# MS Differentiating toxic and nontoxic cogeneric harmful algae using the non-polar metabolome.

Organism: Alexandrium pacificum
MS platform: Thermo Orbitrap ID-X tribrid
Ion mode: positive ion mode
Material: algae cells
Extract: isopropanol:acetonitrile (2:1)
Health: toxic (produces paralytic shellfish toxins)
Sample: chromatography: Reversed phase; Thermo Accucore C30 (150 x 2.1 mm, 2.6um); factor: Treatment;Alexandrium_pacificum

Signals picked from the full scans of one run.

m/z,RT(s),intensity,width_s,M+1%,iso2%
910.822,557,6.8e5,4,82,25
778.765,557,5.8e5,4,56,-
1199.998,557,5.0e5,13,-,-
1080.896,558,3.2e6,4,80,31
1125.982,558,1.3e6,5,-,-
1098.963,558,1.3e6,9,-,-
906.849,558,1.1e6,2,60,24
934.880,558,7.8e5,4,48,-
862.823,558,7.0e5,4,47,-
1404.092,558,5.2e5,6,34,-
1032.911,558,2.7e6,4,76,22
922.880,558,2.2e6,4,57,24
936.896,558,1.8e6,4,60,18
857.757,558,1.4e6,4,64,17
1159.000,559,1.1e6,6,82,41
1149.983,560,3.5e6,10,-,-
1076.973,560,1.9e6,4,79,33
1074.963,560,1.6e6,8,68,-
1127.919,560,1.5e6,14,-,-
1355.234,560,4.9e5,3,86,45
1048.948,560,2.4e6,4,72,-
806.796,560,1.9e6,4,58,18
1090.989,560,1.3e6,4,81,36
962.854,560,1.3e6,4,65,23
938.854,560,1.1e6,3,56,27
876.875,560,9.5e5,5,65,-
1053.903,560,8.4e5,4,60,23
890.890,560,7.9e5,4,53,18
1011.850,560,6.2e5,4,76,49
1226.014,560,5.3e5,8,-,-
1079.919,560,5.1e5,5,55,25
794.681,561,3.6e6,4,63,15
1395.266,561,1.3e6,3,107,52
974.911,561,9.2e5,5,78,32
706.650,561,8.9e5,4,73,-
909.788,561,8.0e5,4,72,-
988.927,561,7.9e5,4,73,27
1148.979,562,3.6e6,10,-,-
1016.901,562,9.7e5,3,72,29
1251.026,562,8.1e5,7,90,-
